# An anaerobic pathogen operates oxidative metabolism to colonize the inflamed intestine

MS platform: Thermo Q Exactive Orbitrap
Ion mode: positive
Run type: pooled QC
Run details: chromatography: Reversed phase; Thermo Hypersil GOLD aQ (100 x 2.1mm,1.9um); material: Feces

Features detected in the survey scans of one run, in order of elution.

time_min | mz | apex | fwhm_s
1.03 | 395.0950 | 4.6e6 | 1
1.03 | 705.1849 | 4.3e6 | 2
1.03 | 152.0222 | 2.6e6 | 1
1.03 | 221.0423 | 2.6e6 | 1
1.03 | 105.1041 | 2.0e6 | 2
1.03 | 233.0422 | 1.8e6 | 1
1.03 | 103.8377 | 1.6e6 | 1
1.03 | 155.0427 | 1.5e6 | 1
1.03 | 104.3770 | 1.4e6 | 1
1.03 | 249.0371 | 1.1e6 | 1
1.03 | 271.0401 | 8.5e5 | 2
1.03 | 595.1460 | 7.4e5 | 2
1.03 | 167.0792 | 7.2e5 | 1
1.03 | 557.1481 | 6.9e5 | 3
1.03 | 225.0346 | 6.7e5 | 2
1.03 | 136.0483 | 4.9e6 | 1
1.03 | 115.0694 | 4.4e6 | 1
1.03 | 455.1161 | 3.9e6 | 1
1.03 | 198.0849 | 3.9e6 | 1
1.03 | 214.0589 | 3.4e6 | 1
1.03 | 102.0551 | 3.2e6 | 1
1.03 | 186.0164 | 2.7e6 | 1
1.03 | 169.0584 | 2.7e6 | 1
1.03 | 399.1448 | 2.5e6 | 1
1.03 | 144.6178 | 2.1e6 | 2
1.03 | 156.0268 | 1.8e6 | 2
1.03 | 233.0632 | 1.8e6 | 2
1.03 | 187.1260 | 1.7e6 | 2
1.03 | 185.0324 | 1.5e6 | 1
1.03 | 541.1739 | 1.3e6 | 1
1.03 | 284.1217 | 1.3e6 | 1
1.03 | 271.0924 | 1.2e6 | 2
1.03 | 293.0843 | 1.2e6 | 1
1.03 | 328.1866 | 1.2e6 | 2
1.03 | 137.0710 | 9.2e5 | 2
1.03 | 152.0319 | 8.9e5 | 1
1.03 | 245.0748 | 8.1e5 | 2
1.03 | 152.1242 | 7.9e5 | 3
1.03 | 163.9778 | 7.9e5 | 2
1.03 | 225.1459 | 7.7e5 | 1
1.03 | 74.0964 | 7.5e5 | 1
1.03 | 142.0476 | 7.4e5 | 1
1.03 | 76.5771 | 7.2e5 | 1
1.03 | 188.0353 | 6.9e5 | 1
1.03 | 169.0975 | 6.9e5 | 2
1.04 | 179.1285 | 3.4e6 | 3
1.04 | 221.1860 | 2.3e6 | 2
1.04 | 338.2203 | 2.0e6 | 1
1.04 | 289.1506 | 2.0e6 | 2
1.04 | 213.0482 | 1.9e6 | 2
1.04 | 137.5975 | 1.2e6 | 2
1.04 | 284.0853 | 1.2e6 | 1
1.04 | 224.1131 | 1.1e6 | 1
1.04 | 145.0973 | 1.1e6 | 1
1.04 | 303.1663 | 8.8e5 | 3
1.04 | 263.0738 | 8.3e5 | 1
1.04 | 337.1715 | 7.9e5 | 1
1.04 | 332.0952 | 7.8e5 | 5
1.04 | 255.1452 | 7.6e5 | 2
1.04 | 137.6100 | 7.3e5 | 1
1.04 | 226.0822 | 6.9e5 | 4
1.04 | 684.2556 | 5.1e6 | 4
1.04 | 274.1873 | 4.1e6 | 2
1.04 | 172.1193 | 4.0e6 | 2
1.04 | 329.2182 | 3.4e6 | 2
1.04 | 266.1234 | 3.3e6 | 3
1.04 | 76.0395 | 3.1e6 | 2
1.04 | 244.1656 | 3.1e6 | 2
1.04 | 133.0608 | 2.9e6 | 2
1.04 | 353.2181 | 2.1e6 | 2
1.04 | 304.1616 | 2.0e6 | 2
1.04 | 194.6497 | 1.9e6 | 1
1.04 | 259.1401 | 1.7e6 | 2
1.04 | 405.1729 | 1.7e6 | 2
1.04 | 286.1397 | 1.6e6 | 2
1.04 | 74.0600 | 1.5e6 | 3
1.04 | 400.1465 | 1.2e6 | 2
1.04 | 383.2287 | 1.0e6 | 3
1.04 | 86.0605 | 1.0e6 | 2
1.04 | 273.1193 | 1.0e6 | 2
1.04 | 358.2085 | 1.0e6 | 2
1.04 | 358.1969 | 9.7e5 | 2
1.04 | 429.2455 | 9.3e5 | 2
1.04 | 112.0504 | 9.2e5 | 1
1.04 | 402.1612 | 9.1e5 | 4
1.04 | 756.2764 | 8.5e5 | 2
1.04 | 447.2564 | 8.4e5 | 2
1.04 | 179.5954 | 8.1e5 | 1
1.04 | 372.1509 | 7.7e5 | 2
1.04 | 341.1068 | 7.6e5 | 1
1.04 | 358.1835 | 7.1e5 | 1
1.05 | 134.0812 | 4.3e6 | 4
1.05 | 176.1394 | 4.2e6 | 2
1.05 | 357.2243 | 4.2e6 | 2
1.05 | 814.2818 | 4.1e6 | 2
1.05 | 248.0877 | 3.5e6 | 3
1.05 | 106.0499 | 3.5e6 | 2
1.05 | 276.1554 | 3.0e6 | 2
1.05 | 272.1716 | 2.9e6 | 3
1.05 | 304.1504 | 2.8e6 | 3
